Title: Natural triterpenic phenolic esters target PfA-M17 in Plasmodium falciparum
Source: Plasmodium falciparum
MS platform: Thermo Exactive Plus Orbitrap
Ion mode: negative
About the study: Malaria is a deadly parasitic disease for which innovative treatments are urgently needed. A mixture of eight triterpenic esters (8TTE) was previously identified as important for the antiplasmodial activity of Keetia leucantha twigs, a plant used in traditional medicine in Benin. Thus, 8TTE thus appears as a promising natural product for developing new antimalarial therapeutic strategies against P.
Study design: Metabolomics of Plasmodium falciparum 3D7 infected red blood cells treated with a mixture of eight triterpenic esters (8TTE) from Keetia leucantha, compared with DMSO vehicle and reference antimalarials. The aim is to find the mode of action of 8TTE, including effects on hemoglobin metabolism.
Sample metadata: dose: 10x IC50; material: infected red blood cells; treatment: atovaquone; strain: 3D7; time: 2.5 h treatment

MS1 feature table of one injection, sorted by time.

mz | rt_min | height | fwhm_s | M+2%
469.327 | 18.93 | 1.4e6 | 6 | -
525.389 | 18.93 | 1.2e6 | 7 | -
278.152 | 18.93 | 7.8e5 | 5 | -
551.368 | 18.93 | 6.4e5 | 6 | -
529.384 | 18.93 | 4.2e5 | 18 | -
309.181 | 18.93 | 3.9e5 | 14 | -
338.269 | 18.94 | 3.1e6 | 6 | -
335.209 | 18.94 | 1.8e6 | 10 | 34
539.368 | 18.94 | 1.6e6 | 7 | -
346.178 | 18.94 | 1.2e6 | 5 | 29
250.216 | 18.94 | 8.4e5 | 5 | -
371.222 | 18.94 | 7.0e5 | 4 | -
611.425 | 18.94 | 6.6e5 | 6 | -
348.199 | 18.94 | 6.4e5 | 7 | -
595.431 | 18.94 | 6.2e5 | 5 | -
555.363 | 18.94 | 5.9e5 | 7 | -
372.218 | 18.95 | 3.3e6 | 4 | -
451.353 | 18.95 | 2.5e6 | 7 | -
542.415 | 18.95 | 1.8e6 | 8 | -
566.415 | 18.95 | 1.5e6 | 6 | -
610.441 | 18.95 | 1.2e6 | 6 | -
581.379 | 18.95 | 9.3e5 | 12 | -
557.378 | 18.95 | 9.1e5 | 9 | -
608.426 | 18.95 | 8.2e5 | 5 | -
609.410 | 18.95 | 7.5e5 | 6 | -
607.394 | 18.95 | 7.1e5 | 6 | -
416.225 | 18.95 | 6.1e5 | 5 | -
556.347 | 18.95 | 4.0e5 | 6 | -
537.353 | 18.96 | 1.2e6 | 5 | -
593.415 | 18.96 | 9.2e5 | 5 | -
299.197 | 18.96 | 7.7e5 | 9 | -
645.457 | 18.96 | 4.2e5 | 3 | -
594.446 | 18.96 | 4.1e5 | 7 | -
623.498 | 18.96 | 3.8e5 | 4 | -
368.315 | 18.97 | 1.7e6 | 6 | -
334.249 | 18.97 | 1.5e6 | 6 | 21
591.399 | 18.97 | 6.9e5 | 6 | -
335.196 | 18.97 | 5.8e5 | 6 | -
267.170 | 18.97 | 5.6e5 | 7 | -
526.420 | 18.97 | 4.4e5 | 7 | -
267.134 | 18.97 | 3.8e5 | 4 | -
650.509 | 18.98 | 7.9e5 | 5 | -
329.243 | 18.99 | 2.8e6 | 7 | -
389.243 | 18.99 | 9.4e5 | 6 | -
384.238 | 18.99 | 2.3e6 | 6 | -
582.482 | 18.99 | 9.7e5 | 6 | -
315.199 | 18.99 | 7.7e5 | 10 | -
459.342 | 18.99 | 4.6e5 | 6 | -
343.211 | 18.99 | 4.2e5 | 10 | -
372.249 | 18.99 | 3.9e5 | 14 | -
281.222 | 19.00 | 3.0e6 | 6 | -
319.214 | 19.00 | 9.7e5 | 5 | -
283.238 | 19.00 | 9.3e5 | 6 | -
379.295 | 19.00 | 6.9e5 | 7 | -
311.186 | 19.00 | 5.9e5 | 14 | -
367.295 | 19.01 | 2.5e6 | 21 | -
381.274 | 19.01 | 2.3e6 | 7 | -
375.277 | 19.01 | 1.9e6 | 6 | 30
357.275 | 19.01 | 1.9e6 | 6 | -
415.280 | 19.01 | 1.3e6 | 8 | -
324.180 | 19.01 | 9.1e5 | 6 | -
427.352 | 19.01 | 7.4e5 | 8 | -
481.399 | 19.01 | 6.5e5 | 8 | -
566.451 | 19.01 | 5.2e5 | 7 | -
342.208 | 19.01 | 4.6e5 | 5 | -
387.321 | 19.01 | 4.6e5 | 6 | -
344.206 | 19.02 | 8.5e5 | 42 | -
612.530 | 19.02 | 5.9e5 | 4 | -
380.206 | 19.03 | 1.4e6 | 5 | -
581.488 | 19.03 | 6.6e5 | 4 | -
652.597 | 19.03 | 6.2e5 | 4 | -
568.504 | 19.03 | 5.9e5 | 5 | -
320.199 | 19.03 | 4.5e5 | 6 | -
374.307 | 19.04 | 3.2e6 | 4 | -
332.243 | 19.04 | 2.1e6 | 5 | -
346.258 | 19.04 | 2.0e6 | 6 | -
313.164 | 19.04 | 1.9e6 | 8 | -
315.191 | 19.04 | 7.8e5 | 4 | -
373.310 | 19.04 | 7.1e5 | 4 | -
554.415 | 19.04 | 5.2e5 | 22 | -
327.264 | 19.04 | 4.9e5 | 8 | -
593.488 | 19.04 | 4.0e5 | 6 | -
273.170 | 19.05 | 7.3e5 | 7 | -
294.170 | 19.06 | 2.5e6 | 8 | -
341.196 | 19.06 | 2.4e6 | 5 | -
541.457 | 19.06 | 1.6e6 | 4 | -
409.306 | 19.06 | 1.0e6 | 8 | -
303.191 | 19.06 | 4.4e5 | 7 | -
251.212 | 19.06 | 4.0e5 | 6 | -
344.243 | 19.07 | 4.2e6 | 10 | -
483.342 | 19.07 | 8.3e5 | 5 | -
607.503 | 19.07 | 6.7e5 | 4 | -
264.136 | 19.07 | 6.0e5 | 6 | -
395.326 | 19.07 | 4.7e5 | 6 | -
623.389 | 19.07 | 4.6e5 | 11 | -
314.186 | 19.07 | 3.8e5 | 4 | -
455.311 | 19.08 | 8.4e5 | 7 | -
549.389 | 19.08 | 6.9e5 | 7 | -
309.254 | 19.08 | 3.8e5 | 4 | -
608.388 | 19.09 | 1.0e6 | 10 | -
330.183 | 19.09 | 1.0e6 | 5 | -
541.348 | 19.09 | 8.6e5 | 6 | -
310.165 | 19.09 | 7.7e5 | 6 | -
522.353 | 19.09 | 4.6e5 | 12 | -
513.425 | 19.09 | 4.4e5 | 5 | -
550.384 | 19.09 | 4.1e5 | 7 | -
579.508 | 19.09 | 4.1e5 | 3 | -
412.269 | 19.10 | 2.9e6 | 6 | -
385.306 | 19.10 | 2.8e6 | 6 | -
339.228 | 19.10 | 2.7e6 | 6 | -
314.232 | 19.10 | 1.6e6 | 17 | -
399.248 | 19.10 | 1.3e6 | 7 | -
382.258 | 19.10 | 1.2e6 | 6 | -
436.305 | 19.10 | 8.7e5 | 5 | -
457.327 | 19.10 | 8.3e5 | 5 | -
315.180 | 19.10 | 8.2e5 | 5 | -
521.358 | 19.10 | 8.0e5 | 6 | -
611.389 | 19.10 | 7.9e5 | 5 | -
302.188 | 19.10 | 7.5e5 | 5 | -
262.180 | 19.10 | 7.0e5 | 9 | -
665.436 | 19.10 | 6.0e5 | 5 | -
353.316 | 19.10 | 5.4e5 | 6 | -
313.220 | 19.10 | 5.4e5 | 15 | -
384.310 | 19.10 | 5.2e5 | 7 | -
521.394 | 19.10 | 5.1e5 | 3 | -
625.368 | 19.10 | 5.0e5 | 5 | -
314.187 | 19.10 | 5.0e5 | 10 | -
279.170 | 19.10 | 4.8e5 | 7 | -
535.373 | 19.10 | 4.7e5 | 8 | -
353.207 | 19.10 | 4.2e5 | 7 | -
371.262 | 19.10 | 4.0e5 | 7 | -
312.171 | 19.10 | 4.0e5 | 6 | -
467.347 | 19.10 | 3.8e5 | 19 | -
537.389 | 19.11 | 1.3e6 | 7 | -
471.342 | 19.11 | 1.2e6 | 6 | -
353.280 | 19.11 | 9.5e5 | 8 | -
408.310 | 19.11 | 8.6e5 | 4 | -
275.185 | 19.11 | 8.3e5 | 8 | -
605.415 | 19.11 | 6.7e5 | 6 | -
493.363 | 19.11 | 6.3e5 | 6 | -
385.233 | 19.11 | 5.1e5 | 13 | -
495.379 | 19.11 | 4.3e5 | 5 | -
386.326 | 19.12 | 1.4e6 | 6 | -
509.394 | 19.12 | 1.2e6 | 4 | -
523.373 | 19.12 | 9.8e5 | 16 | -
394.222 | 19.12 | 5.5e5 | 10 | -
422.290 | 19.12 | 4.4e5 | 8 | -
599.426 | 19.12 | 4.0e5 | 7 | -
434.264 | 19.13 | 3.6e6 | 4 | -
559.394 | 19.13 | 2.0e6 | 4 | -
374.243 | 19.13 | 1.6e6 | 4 | -
629.399 | 19.13 | 1.5e6 | 5 | -
551.405 | 19.13 | 1.1e6 | 4 | -
577.420 | 19.13 | 8.7e5 | 4 | -
458.311 | 19.13 | 7.2e5 | 5 | -
513.352 | 19.13 | 6.4e5 | 5 | -
523.409 | 19.13 | 5.8e5 | 8 | -
288.217 | 19.14 | 3.1e6 | 6 | -
352.188 | 19.14 | 2.7e6 | 5 | 34
601.405 | 19.14 | 2.3e6 | 4 | -
380.243 | 19.14 | 2.2e6 | 6 | -
375.248 | 19.14 | 2.1e6 | 9 | -
573.410 | 19.14 | 1.4e6 | 3 | -
627.420 | 19.14 | 1.4e6 | 4 | -
591.399 | 19.14 | 9.5e5 | 7 | -
372.218 | 19.14 | 9.0e5 | 6 | -
542.415 | 19.14 | 7.5e5 | 5 | -
556.431 | 19.14 | 6.8e5 | 4 | -
571.394 | 19.14 | 5.4e5 | 7 | -
404.264 | 19.14 | 4.6e5 | 6 | -
670.462 | 19.14 | 3.9e5 | 4 | -
322.274 | 19.14 | 3.8e5 | 5 | -
584.425 | 19.14 | 1.3e6 | 4 | -
279.207 | 19.14 | 1.1e6 | 7 | -
526.384 | 19.14 | 7.0e5 | 10 | -
265.143 | 19.14 | 6.9e5 | 4 | -
303.228 | 19.14 | 5.9e5 | 6 | -
580.394 | 19.14 | 5.2e5 | 6 | -
346.203 | 19.14 | 4.9e5 | 4 | -
671.436 | 19.14 | 4.6e5 | 3 | -
296.175 | 19.14 | 4.1e5 | 4 | -
401.337 | 19.15 | 3.2e6 | 12 | -
331.178 | 19.15 | 9.2e5 | 10 | -
251.175 | 19.15 | 9.1e5 | 30 | -
293.175 | 19.15 | 8.8e5 | 6 | -
327.180 | 19.15 | 7.7e5 | 11 | -
649.441 | 19.15 | 4.1e5 | 9 | -
613.404 | 19.16 | 4.2e6 | 4 | 6
313.212 | 19.16 | 2.3e6 | 9 | -
373.233 | 19.16 | 1.5e6 | 7 | -
543.363 | 19.16 | 1.3e6 | 8 | -
607.394 | 19.16 | 1.3e6 | 6 | -
577.384 | 19.16 | 1.2e6 | 5 | -
387.240 | 19.16 | 1.1e6 | 6 | 37
664.452 | 19.16 | 7.4e5 | 6 | -
552.400 | 19.16 | 7.2e5 | 9 | -
280.227 | 19.16 | 6.0e5 | 5 | -
415.352 | 19.16 | 5.8e5 | 8 | -
585.410 | 19.16 | 5.8e5 | 6 | -
399.357 | 19.16 | 4.4e5 | 6 | -
650.435 | 19.16 | 4.1e5 | 10 | -
444.051 | 19.16 | 3.8e5 | 3 | -
596.426 | 19.17 | 3.6e6 | 6 | -
351.264 | 19.17 | 2.2e6 | 6 | -
355.223 | 19.17 | 2.1e6 | 16 | -
612.420 | 19.17 | 1.6e6 | 8 | -
252.196 | 19.17 | 1.2e6 | 11 | -
525.352 | 19.17 | 9.6e5 | 12 | -
610.404 | 19.17 | 9.6e5 | 6 | -
555.399 | 19.17 | 6.3e5 | 8 | -
620.425 | 19.17 | 4.5e5 | 7 | -
622.441 | 19.17 | 4.0e5 | 12 | -
592.394 | 19.18 | 2.9e6 | 4 | -
648.457 | 19.18 | 1.9e6 | 4 | -
318.227 | 19.18 | 1.9e6 | 13 | -
594.410 | 19.18 | 1.7e6 | 5 | -
407.253 | 19.18 | 1.7e6 | 6 | -
358.203 | 19.18 | 1.6e6 | 6 | -
609.373 | 19.18 | 1.5e6 | 5 | -
345.274 | 19.18 | 1.1e6 | 9 | -
583.394 | 19.18 | 7.3e5 | 7 | -
582.409 | 19.18 | 5.9e5 | 22 | -
401.213 | 19.18 | 5.1e5 | 4 | -
606.410 | 19.19 | 1.9e6 | 4 | -
402.210 | 19.19 | 1.0e6 | 6 | -
647.425 | 19.19 | 5.4e5 | 3 | -
255.170 | 19.19 | 5.3e5 | 7 | -
523.337 | 19.19 | 5.0e5 | 6 | -
526.457 | 19.19 | 4.6e5 | 9 | -
314.215 | 19.19 | 3.9e5 | 7 | -
315.191 | 19.20 | 2.0e6 | 5 | -
337.212 | 19.20 | 5.7e5 | 16 | -
366.227 | 19.21 | 1.6e6 | 14 | -
580.431 | 19.21 | 1.4e6 | 4 | -
610.441 | 19.21 | 1.1e6 | 8 | -
341.316 | 19.21 | 9.2e5 | 26 | -
386.290 | 19.21 | 6.9e5 | 6 | -
608.426 | 19.21 | 6.7e5 | 8 | -
345.194 | 19.21 | 6.2e5 | 4 | -
624.420 | 19.21 | 5.9e5 | 7 | -
622.404 | 19.21 | 5.4e5 | 6 | -
359.206 | 19.21 | 5.0e5 | 7 | -
609.482 | 19.21 | 4.8e5 | 3 | -
629.508 | 19.21 | 4.5e5 | 3 | -
351.204 | 19.21 | 4.4e5 | 8 | -
652.451 | 19.21 | 4.1e5 | 11 | -
536.368 | 19.21 | 4.0e5 | 3 | -
452.356 | 19.21 | 3.8e5 | 7 | -
278.175 | 19.22 | 3.6e6 | 6 | -
285.217 | 19.22 | 1.5e6 | 28 | -
622.514 | 19.22 | 1.5e6 | 4 | -
349.225 | 19.22 | 1.5e6 | 4 | -
357.311 | 19.22 | 1.4e6 | 6 | -
370.222 | 19.22 | 1.3e6 | 17 | -
417.332 | 19.22 | 7.2e5 | 6 | -
307.238 | 19.22 | 6.0e5 | 5 | -
594.446 | 19.22 | 5.5e5 | 8 | -
451.316 | 19.22 | 5.4e5 | 5 | -
296.195 | 19.22 | 4.6e5 | 5 | -
596.535 | 19.23 | 3.2e6 | 3 | -
313.248 | 19.23 | 2.9e6 | 5 | -
371.290 | 19.23 | 2.8e6 | 5 | -
425.337 | 19.23 | 2.1e6 | 5 | -
373.310 | 19.23 | 1.8e6 | 6 | 91
645.457 | 19.23 | 1.7e6 | 4 | -
612.529 | 19.23 | 8.1e5 | 4 | -
344.257 | 19.23 | 7.7e5 | 6 | -
541.456 | 19.23 | 6.7e5 | 4 | -
540.436 | 19.23 | 6.1e5 | 3 | -
626.545 | 19.23 | 5.5e5 | 4 | -
625.586 | 19.23 | 5.4e5 | 3 | -
568.467 | 19.23 | 5.4e5 | 3 | -
418.314 | 19.23 | 5.1e5 | 5 | -
418.243 | 19.23 | 4.3e5 | 3 | -
559.467 | 19.23 | 4.2e5 | 2 | -
324.180 | 19.23 | 4.0e5 | 10 | -
423.321 | 19.24 | 2.1e6 | 12 | -
335.210 | 19.24 | 2.0e6 | 10 | 34
451.352 | 19.24 | 1.6e6 | 9 | -
581.488 | 19.24 | 1.1e6 | 4 | -
661.561 | 19.24 | 1.0e6 | 3 | -
575.415 | 19.24 | 1.0e6 | 4 | -
351.227 | 19.24 | 9.8e5 | 14 | -
626.436 | 19.24 | 8.4e5 | 7 | -
381.238 | 19.24 | 7.9e5 | 13 | -
368.206 | 19.24 | 7.3e5 | 7 | -
593.488 | 19.24 | 5.9e5 | 6 | -
333.194 | 19.24 | 5.8e5 | 8 | -
568.503 | 19.24 | 5.5e5 | 7 | -
347.209 | 19.24 | 5.5e5 | 5 | -
351.222 | 19.24 | 5.3e5 | 3 | -
359.226 | 19.24 | 5.2e5 | 24 | -
317.199 | 19.24 | 5.0e5 | 3 | -
387.248 | 19.24 | 4.6e5 | 13 | -
291.207 | 19.24 | 4.3e5 | 8 | -
471.415 | 19.24 | 4.1e5 | 2 | -
610.513 | 19.24 | 3.9e5 | 3 | -
428.311 | 19.25 | 2.6e6 | 5 | -
661.452 | 19.25 | 2.3e6 | 4 | -
311.233 | 19.25 | 2.0e6 | 10 | -
345.238 | 19.25 | 1.3e6 | 20 | -
358.258 | 19.25 | 1.2e6 | 5 | -
697.535 | 19.25 | 1.2e6 | 3 | -
702.515 | 19.25 | 1.1e6 | 4 | -
401.264 | 19.25 | 9.5e5 | 8 | -
304.167 | 19.25 | 9.0e5 | 4 | -
331.238 | 19.25 | 8.0e5 | 4 | -
386.238 | 19.25 | 6.6e5 | 5 | -
418.205 | 19.25 | 4.5e5 | 6 | -
356.243 | 19.26 | 2.5e6 | 18 | -
269.175 | 19.26 | 1.4e6 | 7 | -
663.468 | 19.26 | 7.6e5 | 3 | -
410.289 | 19.26 | 4.4e5 | 6 | -
385.245 | 19.26 | 4.2e5 | 3 | -
329.196 | 19.27 | 2.0e6 | 6 | -
313.165 | 19.27 | 1.6e6 | 6 | -
631.478 | 19.27 | 1.4e6 | 4 | -
495.342 | 19.27 | 6.9e5 | 7 | -
405.251 | 19.27 | 4.8e5 | 10 | -
340.231 | 19.27 | 4.6e5 | 6 | -
438.284 | 19.27 | 4.0e5 | 6 | -
289.193 | 19.27 | 3.9e5 | 2 | -
510.389 | 19.28 | 3.9e6 | 4 | -
429.295 | 19.28 | 3.1e6 | 9 | -
537.389 | 19.28 | 2.9e6 | 4 | -
559.373 | 19.28 | 2.3e6 | 4 | -
581.415 | 19.28 | 1.8e6 | 6 | -
567.399 | 19.28 | 1.5e6 | 7 | -
523.373 | 19.28 | 9.5e5 | 7 | -
551.441 | 19.28 | 7.1e5 | 4 | -
596.378 | 19.28 | 5.6e5 | 3 | -
569.415 | 19.28 | 5.1e5 | 9 | -
250.144 | 19.28 | 4.4e5 | 11 | -
270.206 | 19.28 | 3.5e6 | 6 | -
424.305 | 19.28 | 3.2e6 | 6 | -
625.513 | 19.28 | 2.7e6 | 4 | -
553.420 | 19.28 | 2.7e6 | 4 | -
358.222 | 19.28 | 2.4e6 | 22 | -
567.436 | 19.28 | 1.9e6 | 7 | -
567.472 | 19.28 | 1.6e6 | 6 | -
593.415 | 19.28 | 1.3e6 | 6 | -
372.237 | 19.28 | 1.3e6 | 8 | -
253.167 | 19.28 | 9.9e5 | 4 | -
496.363 | 19.28 | 9.6e5 | 4 | -
368.290 | 19.28 | 7.6e5 | 6 | -
583.467 | 19.28 | 7.2e5 | 7 | -
609.409 | 19.28 | 6.1e5 | 10 | -
497.394 | 19.28 | 5.3e5 | 7 | -
535.373 | 19.28 | 4.5e5 | 4 | -
581.451 | 19.28 | 4.2e5 | 5 | -
534.389 | 19.28 | 4.0e5 | 6 | -
522.341 | 19.28 | 3.9e5 | 2 | -
582.446 | 19.29 | 2.7e6 | 7 | -
269.186 | 19.29 | 2.3e6 | 6 | -
563.404 | 19.29 | 1.7e6 | 6 | -
442.316 | 19.29 | 1.2e6 | 6 | -
603.435 | 19.29 | 1.1e6 | 4 | -
400.232 | 19.29 | 1.1e6 | 7 | -
666.467 | 19.29 | 1.1e6 | 4 | -
293.222 | 19.29 | 7.7e5 | 7 | -
456.295 | 19.29 | 7.1e5 | 6 | -
440.300 | 19.29 | 5.9e5 | 7 | -
549.389 | 19.29 | 5.8e5 | 6 | -
564.389 | 19.29 | 5.5e5 | 3 | -
583.431 | 19.30 | 2.2e6 | 5 | -
520.362 | 19.30 | 2.1e6 | 4 | -
333.217 | 19.30 | 9.0e5 | 7 | -
322.274 | 19.30 | 5.7e5 | 6 | -
403.258 | 19.30 | 4.4e5 | 5 | -
577.431 | 19.31 | 2.6e6 | 4 | -
316.248 | 19.31 | 2.0e6 | 6 | -
258.206 | 19.31 | 6.5e5 | 8 | -
321.217 | 19.31 | 3.9e5 | 9 | -
256.227 | 19.32 | 8.1e5 | 5 | -
298.237 | 19.32 | 5.1e5 | 25 | -
611.425 | 19.32 | 4.3e5 | 7 | -
294.217 | 19.33 | 3.9e6 | 5 | -
308.186 | 19.33 | 7.1e5 | 19 | -
302.232 | 19.33 | 6.5e5 | 8 | -
528.352 | 19.33 | 5.4e5 | 3 | -
291.170 | 19.33 | 4.7e5 | 5 | -
579.508 | 19.33 | 4.0e5 | 4 | -
646.441 | 19.33 | 3.8e5 | 6 | -
597.410 | 19.34 | 2.6e6 | 7 | -
357.190 | 19.34 | 8.4e5 | 6 | -
483.378 | 19.34 | 8.2e5 | 4 | -
389.256 | 19.34 | 8.0e5 | 7 | -
290.175 | 19.34 | 4.8e5 | 6 | -
539.405 | 19.35 | 3.6e6 | 4 | -
363.228 | 19.35 | 2.6e6 | 4 | -
327.228 | 19.35 | 2.1e6 | 15 | -
328.248 | 19.35 | 1.6e6 | 6 | -
425.264 | 19.35 | 1.5e6 | 5 | -
350.280 | 19.35 | 9.9e5 | 7 | -
388.269 | 19.35 | 9.1e5 | 6 | -
498.389 | 19.35 | 8.6e5 | 3 | -
302.188 | 19.35 | 7.9e5 | 4 | -
330.191 | 19.35 | 7.1e5 | 7 | -
457.399 | 19.35 | 6.4e5 | 12 | -
369.310 | 19.35 | 4.8e5 | 4 | -
